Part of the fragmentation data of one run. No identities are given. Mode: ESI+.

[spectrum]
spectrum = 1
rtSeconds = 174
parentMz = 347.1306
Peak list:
* 189.0893[100]
* 187.1450[26]
* 86.0967[14]
* 190.0914[8]
* 110.0717[5]
* 136.0763[5]
* 84.0806[4]
* 142.1217[4]
* 120.0810[4]
* 129.1029[4]
* 101.0701[3]
* 299.1257[3]
* 188.1489[3]
* 84.0460[3]
* 151.0728[3]
* 132.1018[2]
* 261.1109[2]
* 347.1289[2]
* 237.0929[2]
* 228.1361[2]
* 134.0471[2]
* 130.0652[2]
* 141.1013[2]
* 207.0999[2]
* 147.0683[2]
* 209.0906[2]
* 143.1217[2]
* 130.0868[2]
* 300.1275[2]
* 161.0599[2]
* 236.1404[2]
* 184.1128[2]
* 130.1044[2]
* 260.1446[2]
* 203.1052[2]
* 172.0635[2]

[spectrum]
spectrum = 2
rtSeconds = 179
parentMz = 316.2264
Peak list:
* 86.0970[100]
* 191.1056[97]
* 157.1353[72]
* 192.1100[13]
* 150.0671[13]
* 87.1012[11]
* 174.0783[8]
* 245.1864[8]
* 93.0318[7]
* 158.1382[7]
* 84.0829[7]
* 120.0824[6]
* 129.1035[6]
* 132.1019[5]
* 70.0663[4]
* 239.1538[3]
* 175.0737[3]
* 110.0714[3]
* 205.1262[3]
* 134.0482[3]
* 188.0648[3]
* 185.1311[3]
* 301.1395[3]
* 130.0665[3]
* 299.1420[2]
* 255.1461[2]
* 74.0606[2]
* 246.1960[2]
* 69.0709[2]
* 84.0421[2]
* 136.0785[2]
* 127.0858[2]
* 170.9894[2]

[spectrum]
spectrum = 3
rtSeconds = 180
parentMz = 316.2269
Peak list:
* 86.0976[100]
* 157.1349[85]
* 191.1064[50]
* 132.1028[18]
* 129.1038[17]
* 245.1855[13]
* 120.0819[12]
* 110.0715[12]
* 84.0806[11]
* 192.1114[11]
* 174.0823[10]
* 158.1377[9]
* 203.1439[6]
* 185.1322[6]
* 134.0470[5]
* 175.0957[5]
* 187.1245[5]
* 151.0622[5]
* 136.0765[5]

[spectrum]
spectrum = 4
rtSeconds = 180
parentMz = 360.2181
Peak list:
* 201.1252[100]
* 86.0975[37]
* 156.1036[22]
* 141.1034[17]
* 183.1141[10]
* 202.1307[10]
* 184.0991[10]
* 129.1033[8]
* 155.1188[6]
* 120.0825[6]
* 138.0924[6]
* 217.0861[5]
* 100.0394[5]
* 84.0822[4]
* 245.1866[4]
* 142.0871[3]
* 132.1022[3]
* 166.0872[3]
* 88.0410[3]
* 130.1073[2]
* 200.1420[2]
* 157.1093[2]
* 116.0741[2]
* 249.1136[2]
* 177.0711[2]
* 186.1271[2]
* 98.0247[2]
* 172.1182[2]
* 159.0935[2]
* 70.0299[2]
* 104.0541[2]
* 229.1193[2]
* 203.1238[1]
* 113.1122[1]
* 170.0607[1]
* 296.1398[1]

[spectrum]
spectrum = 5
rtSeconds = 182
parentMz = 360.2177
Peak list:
* 201.1248[100]
* 86.0968[30]
* 156.1033[22]
* 141.1028[16]
* 158.1002[15]
* 120.0829[15]
* 84.0826[13]
* 183.1154[9]
* 136.0764[9]
* 129.1014[9]
* 138.0920[8]
* 202.1303[8]
* 203.1238[8]
* 155.1190[8]
* 166.0870[6]
* 110.0731[6]
* 88.0401[5]
* 100.0403[5]
* 184.0954[4]
* 132.1017[4]
* 144.1201[4]
* 126.0926[3]
* 177.0711[3]
* 215.1419[3]
* 245.1957[3]
* 184.1168[3]
* 157.1061[3]
* 91.0558[3]
* 104.0537[3]
* 142.0865[3]
* 159.0936[3]
* 296.1446[3]
* 70.0671[3]
* 229.1196[3]
* 187.1118[3]
* 127.0485[3]

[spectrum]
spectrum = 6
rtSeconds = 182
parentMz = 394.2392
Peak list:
* 136.0769[100]
* 129.1039[23]
* 235.1471[19]
* 120.0835[16]
* 84.0799[11]
* 86.0969[9]
* 110.0735[8]
* 91.0559[7]
* 137.0803[6]
* 119.0519[5]
* 70.0661[5]
* 132.1036[5]
* 159.0946[4]
* 231.1718[4]
* 197.1013[3]
* 141.1017[3]
* 118.0864[3]
* 190.1243[3]
* 229.1169[3]
* 72.0813[3]
* 386.2383[3]
* 169.1357[3]
* 226.1573[3]
* 187.0878[3]
* 180.0785[3]
* 156.0809[3]
* 237.1444[3]
* 132.0809[3]
* 112.0892[3]

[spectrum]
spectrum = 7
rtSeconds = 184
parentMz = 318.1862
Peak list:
* 159.0935[100]
* 132.0821[40]
* 144.0824[33]
* 170.0626[20]
* 130.0664[17]
* 160.0964[14]
* 188.0717[10]
* 86.0970[9]
* 142.0664[8]
* 120.0819[6]
* 146.0594[6]
* 205.0999[5]
* 84.0810[5]
* 301.1589[5]
* 133.0849[5]
* 145.0853[4]
* 110.0721[4]
* 160.0778[3]
* 118.0659[3]
* 129.1024[3]
* 130.0901[3]
* 136.0791[2]
* 157.1381[2]
* 211.1312[2]
* 189.0789[2]
* 112.0795[2]
* 103.0562[2]
* 167.0961[2]
* 117.0715[2]
* 169.0608[2]
* 140.0834[2]
* 91.0552[2]
* 129.0689[2]
* 143.0732[2]

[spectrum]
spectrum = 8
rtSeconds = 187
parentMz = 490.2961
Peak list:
* 103.0405[100]
* 133.0878[62]
* 437.2444[40]
* 89.0613[32]
* 120.0827[20]
* 129.1046[19]
* 177.1145[19]
* 147.0677[17]
* 87.0459[16]
* 131.0717[15]
* 175.0986[14]
* 191.0946[11]
* 86.0984[9]
* 136.0778[9]
* 163.0993[7]
* 473.2707[7]
* 207.1280[7]
* 110.0732[6]
* 134.0925[6]
* 235.1216[6]
* 104.0448[5]
* 143.1197[5]
* 70.0684[4]
* 173.1328[4]
* 159.0779[4]
* 121.0886[4]
* 197.1344[4]
* 201.1270[4]
* 132.1040[3]
* 186.1272[3]
* 229.1222[3]
* 253.1724[3]
* 189.1258[3]
* 231.1764[3]
* 199.0771[3]
* 261.1000[3]

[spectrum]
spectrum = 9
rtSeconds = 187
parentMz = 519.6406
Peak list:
* 86.0979[100]
* 101.0724[79]
* 84.0460[77]
* 203.1428[75]
* 129.1045[71]
* 84.0822[50]
* 197.1324[50]
* 517.2331[39]
* 386.2348[38]
* 428.7805[31]
* 72.0822[30]
* 377.7220[30]
* 214.1592[26]
* 286.1464[23]
* 442.7777[22]
* 196.1486[22]
* 330.7177[21]
* 197.1681[20]
* 313.1953[19]
* 471.2892[19]
* 225.1275[18]
* 143.1212[17]
* 386.7359[17]
* 244.0997[17]
* 171.1158[15]
* 372.2389[15]
* 363.7271[14]
* 173.0579[13]
* 129.0678[12]
* 443.2786[12]

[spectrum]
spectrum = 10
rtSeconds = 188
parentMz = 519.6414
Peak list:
* 86.0980[100]
* 84.0459[81]
* 101.0724[80]
* 203.1430[78]
* 129.1044[72]
* 84.0826[66]
* 386.2355[47]
* 72.0821[38]
* 197.1322[38]
* 377.7218[27]
* 214.1595[24]
* 197.1671[24]
* 428.7816[23]
* 286.1467[23]
* 196.1470[20]
* 330.7193[19]
* 244.0971[19]
* 313.1940[18]
* 143.1207[17]
* 429.2811[17]
* 386.7377[17]
* 363.7246[17]
* 372.2372[16]
* 471.2889[15]
* 227.1178[15]
* 159.0796[14]
* 442.7792[14]
* 420.2683[13]
* 171.1167[13]
* 225.1282[12]
* 129.0679[12]

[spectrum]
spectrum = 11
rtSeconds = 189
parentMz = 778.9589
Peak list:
* 778.9578[100]
* 564.3275[42]
* 677.8904[36]
* 528.8059[31]
* 613.8585[30]
* 678.3901[28]
* 564.8275[25]
* 313.1929[24]
* 734.4330[23]
* 331.2053[16]
* 734.9346[16]
* 614.3614[16]
* 599.8587[15]
* 101.0726[15]
* 550.3267[14]
* 678.8924[12]
* 228.1405[12]
* 529.3041[12]
* 203.1429[11]
* 129.1048[11]
* 735.4337[11]
* 565.3273[10]
* 771.4647[10]
* 197.1346[10]
* 214.1596[10]
* 242.1550[8]
* 225.1277[8]
* 622.3734[8]
* 614.8582[8]
* 86.0986[7]
* 314.1794[7]
* 529.8077[6]
* 720.4323[6]
* 622.8762[6]
* 770.4493[6]
* 600.3614[6]

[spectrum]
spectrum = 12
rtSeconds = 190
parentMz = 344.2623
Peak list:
* 86.0978[100]
* 185.1692[59]
* 72.0815[27]
* 129.1038[24]
* 245.1907[22]
* 199.1854[14]
* 84.0818[13]
* 120.0858[12]
* 231.1742[10]
* 136.0800[9]
* 213.1636[6]
* 141.0716[6]
* 132.1053[6]
* 84.0488[6]
* 186.1720[5]
* 127.0872[5]
* 130.0701[5]
* 197.1296[4]
* 183.1169[4]
* 159.0916[4]
* 87.0990[4]
* 110.0707[4]
* 260.1987[4]
* 103.0553[3]
* 130.1069[3]
* 70.0652[3]
* 129.0673[3]

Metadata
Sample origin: Homo sapiens
MS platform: maXis
Preparation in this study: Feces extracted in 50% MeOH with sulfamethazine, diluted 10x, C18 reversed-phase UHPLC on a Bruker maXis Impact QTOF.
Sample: method: C18 RP-UHPLC, Bruker maXis Impact; extract: 50% methanol; treatment: with buffer; material: feces; clinical group: HIV infection with opioid and methamphetamine addiction
Data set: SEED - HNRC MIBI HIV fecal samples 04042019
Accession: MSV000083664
